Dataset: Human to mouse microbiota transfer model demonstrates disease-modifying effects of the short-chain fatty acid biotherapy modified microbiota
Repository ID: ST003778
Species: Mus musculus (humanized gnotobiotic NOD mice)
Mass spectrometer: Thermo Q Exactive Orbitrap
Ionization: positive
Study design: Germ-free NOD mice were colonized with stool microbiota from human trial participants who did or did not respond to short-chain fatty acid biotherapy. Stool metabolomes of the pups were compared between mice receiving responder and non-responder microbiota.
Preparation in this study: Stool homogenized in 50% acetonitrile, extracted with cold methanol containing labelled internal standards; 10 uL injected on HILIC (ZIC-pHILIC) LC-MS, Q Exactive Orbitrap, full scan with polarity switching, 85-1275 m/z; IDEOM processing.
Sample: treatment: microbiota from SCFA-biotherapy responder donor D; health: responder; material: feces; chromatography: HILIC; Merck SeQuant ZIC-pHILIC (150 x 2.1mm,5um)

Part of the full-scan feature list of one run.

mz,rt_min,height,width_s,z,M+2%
472.3501,4.60,1.3e6,39,-,-
943.5249,4.60,1.2e6,8,-,-
351.2165,4.60,1.2e6,44,-,-
231.1708,4.62,3.0e6,6,-,-
374.2438,4.62,2.2e6,11,-,-
315.1930,4.62,1.9e6,51,-,-
473.2146,4.62,1.6e6,9,-,-
561.3293,4.62,1.5e6,27,-,-
391.2679,4.62,1.1e6,7,-,-
407.2034,4.63,1.6e6,9,-,-
366.1548,4.63,1.3e6,11,-,-
564.3604,4.63,1.1e6,8,-,-
239.1497,4.65,3.1e6,6,-,-
256.1761,4.65,2.4e6,5,-,-
432.1671,4.65,1.3e6,13,-,-
448.2807,4.66,3.6e6,16,1,-
375.2744,4.66,2.1e6,52,-,-
411.2381,4.68,3.3e6,23,-,-
450.2972,4.68,2.8e6,7,-,-
621.3137,4.68,2.7e6,31,1,-
607.3141,4.68,2.3e6,6,-,-
364.1875,4.68,2.2e6,37,-,-
538.2811,4.68,2.0e6,10,-,-
510.3268,4.68,1.5e6,6,-,-
511.2565,4.68,1.4e6,5,-,-
477.2732,4.68,1.4e6,35,-,-
293.1505,4.68,1.4e6,6,-,-
521.2993,4.68,1.4e6,43,-,-
460.2917,4.69,3.8e6,5,1,-
603.3034,4.69,3.7e6,25,1,-
311.2222,4.69,3.4e6,14,-,-
349.2594,4.69,2.5e6,5,-,-
609.3266,4.69,1.8e6,7,-,-
329.2324,4.69,1.6e6,13,-,-
466.2915,4.69,1.5e6,7,-,-
650.3407,4.69,1.4e6,6,-,-
430.2802,4.69,1.4e6,23,-,-
547.3132,4.69,1.4e6,12,-,-
333.2063,4.69,1.3e6,44,-,-
333.1572,4.69,1.3e6,9,-,-
331.2480,4.69,1.3e6,30,-,-
442.2452,4.69,1.2e6,32,-,-
221.1543,4.69,1.1e6,17,-,-
468.3078,4.71,4.5e6,8,-,-
586.3427,4.71,3.9e6,21,1,-
423.2747,4.71,3.3e6,13,-,-
541.2669,4.71,2.0e6,8,-,-
386.2535,4.71,1.4e6,44,-,-
394.2290,4.71,1.3e6,50,-,-
496.3050,4.71,1.2e6,5,-,-
371.2423,4.71,1.2e6,52,-,-
468.2534,4.71,1.2e6,9,-,-
531.2196,4.71,1.1e6,5,-,-
549.2927,4.72,5.9e6,6,1,-
364.2701,4.72,2.1e6,18,-,-
589.2886,4.72,1.3e6,16,-,-
410.1634,4.74,1.4e6,5,-,-
414.2013,4.74,1.2e6,42,-,-
390.1551,4.77,1.2e6,27,-,-
279.1724,4.78,2.8e6,7,-,-
341.2693,4.78,1.2e6,9,-,-
357.3001,4.78,1.1e6,7,-,-
457.3684,4.80,6.1e6,6,-,-
343.1872,4.81,3.0e6,14,-,-
424.3071,4.81,2.5e6,27,-,-
380.2182,4.81,1.9e6,13,-,-
369.2270,4.81,1.7e6,39,-,-
367.2109,4.81,1.5e6,25,-,-
348.1924,4.83,2.5e6,7,-,-
524.2606,4.83,2.4e6,14,1,-
407.1823,4.83,2.2e6,19,-,-
316.2241,4.83,1.8e6,5,-,-
395.2432,4.83,1.8e6,6,-,-
265.1556,4.83,1.7e6,14,-,-
575.2829,4.83,1.5e6,8,-,-
393.1674,4.83,1.5e6,37,-,-
329.1144,4.83,1.3e6,44,-,-
303.1925,4.83,1.3e6,30,-,-
319.1659,4.84,3.3e6,11,-,-
393.2276,4.84,3.3e6,24,-,-
362.1726,4.84,3.0e6,10,-,-
407.2405,4.84,2.6e6,6,-,-
338.1738,4.84,2.6e6,7,-,-
300.1807,4.84,2.3e6,9,-,-
417.1729,4.84,2.3e6,17,-,-
541.2663,4.84,2.3e6,9,-,-
444.2605,4.84,2.2e6,26,-,-
329.1716,4.84,2.2e6,7,-,-
388.1878,4.84,2.2e6,7,-,-
365.1710,4.84,2.2e6,33,-,-
285.1823,4.84,2.2e6,7,-,-
375.2167,4.84,2.2e6,36,-,-
251.1647,4.84,2.2e6,28,-,-
332.2186,4.84,2.1e6,8,-,-
357.2051,4.84,1.9e6,21,-,-
385.2220,4.84,1.9e6,14,-,-
429.2475,4.84,1.8e6,9,-,-
504.2928,4.84,1.7e6,19,-,-
506.2493,4.84,1.7e6,14,-,-
379.2112,4.84,1.7e6,8,-,-
339.1925,4.84,1.6e6,45,-,-
366.2026,4.84,1.6e6,30,-,-
404.2647,4.84,1.5e6,19,-,-
345.2036,4.84,1.5e6,8,-,-
358.2234,4.84,1.4e6,6,-,-
292.2128,4.84,1.4e6,6,-,-
354.2036,4.84,1.4e6,11,-,-
492.2350,4.84,1.4e6,23,-,-
195.1385,4.84,1.3e6,35,-,-
473.2128,4.84,1.3e6,8,-,-
531.2205,4.84,1.2e6,5,-,-
389.2535,4.84,1.2e6,16,-,-
273.1698,4.84,1.2e6,9,-,-
553.2906,4.84,1.2e6,5,-,-
451.2089,4.84,1.1e6,26,-,-
549.2920,4.86,5.1e6,8,1,-
327.2178,4.86,4.0e6,19,1,-
345.2280,4.86,3.0e6,9,-,-
379.1874,4.86,2.8e6,11,-,-
446.2766,4.86,2.8e6,8,-,-
347.1600,4.86,2.3e6,12,-,-
389.1710,4.86,2.3e6,10,-,-
333.1578,4.86,2.3e6,8,-,-
271.1663,4.86,2.2e6,25,-,-
409.1976,4.86,2.2e6,13,-,-
323.1983,4.86,2.1e6,10,-,-
325.2005,4.86,2.1e6,21,-,-
611.2663,4.86,2.0e6,10,-,-
350.2083,4.86,1.9e6,5,-,-
361.2221,4.86,1.8e6,12,-,-
310.1775,4.86,1.7e6,5,-,-
360.2381,4.86,1.6e6,14,-,-
420.1663,4.86,1.6e6,12,-,-
283.1537,4.86,1.5e6,17,-,-
265.1433,4.86,1.4e6,26,-,-
465.2309,4.86,1.4e6,10,-,-
213.1491,4.86,1.3e6,72,-,-
376.1877,4.86,1.3e6,6,-,-
423.2165,4.86,1.2e6,6,-,-
433.1978,4.86,1.2e6,18,-,-
536.2745,4.86,1.2e6,7,-,-
275.1859,4.86,1.2e6,15,-,-
387.2379,4.86,1.2e6,28,-,-
239.1645,4.86,1.1e6,28,-,-
372.2143,4.86,1.1e6,6,-,-
263.1413,4.87,3.2e6,13,-,-
556.2994,4.87,2.8e6,8,-,-
336.1929,4.87,2.8e6,10,-,-
402.2491,4.87,2.5e6,12,-,-
522.2471,4.87,2.1e6,7,-,-
219.1385,4.87,2.0e6,12,-,-
299.1611,4.87,1.9e6,17,-,-
289.1778,4.87,1.9e6,14,-,-
298.1485,4.87,1.8e6,14,-,-
273.1836,4.87,1.8e6,11,-,-
137.0965,4.87,1.8e6,8,-,-
469.3076,4.87,1.7e6,8,-,-
605.3409,4.87,1.7e6,9,-,-
460.2544,4.87,1.7e6,6,-,-
324.1930,4.87,1.6e6,10,-,-
373.1991,4.87,1.6e6,30,-,-
448.1705,4.87,1.6e6,6,-,-
450.2241,4.87,1.4e6,29,-,-
227.1284,4.87,1.4e6,33,-,-
326.1740,4.87,1.4e6,16,-,-
280.1655,4.87,1.3e6,6,-,-
409.2218,4.87,1.3e6,41,-,-
509.2620,4.87,1.2e6,17,-,-
191.0854,4.87,1.2e6,15,-,-
247.1328,4.87,1.2e6,10,-,-
474.2215,4.87,1.2e6,20,-,-
488.2657,4.87,1.1e6,14,-,-
231.1708,4.89,4.8e6,14,-,-
444.2127,4.89,3.8e6,9,-,-
334.1779,4.89,3.7e6,8,-,-
347.2433,4.89,3.0e6,8,-,-
300.2023,4.89,2.9e6,9,-,-
343.2117,4.89,2.0e6,9,-,-
495.2461,4.89,1.9e6,11,-,-
361.1767,4.89,1.9e6,15,-,-
410.2259,4.89,1.4e6,29,-,-
378.2025,4.89,1.4e6,24,-,-
301.1195,4.89,1.3e6,17,-,-
456.2128,4.89,1.3e6,25,-,-
353.2087,4.89,1.2e6,24,-,-
378.2494,4.90,5.1e6,8,1,-
467.2512,4.90,4.2e6,9,-,-
325.1764,4.90,3.9e6,14,-,-
337.1766,4.90,2.9e6,21,-,-
363.2381,4.90,2.4e6,15,-,-
307.1661,4.90,2.0e6,15,-,-
317.1721,4.90,2.0e6,14,-,-
417.2031,4.90,1.9e6,19,-,-
244.2020,4.90,1.8e6,9,-,-
376.2332,4.90,1.8e6,7,-,-
437.1937,4.90,1.7e6,16,-,-
358.1988,4.90,1.6e6,25,-,-
253.1437,4.90,1.5e6,39,-,-
235.1335,4.90,1.5e6,12,-,-
507.2827,4.90,1.5e6,24,-,-
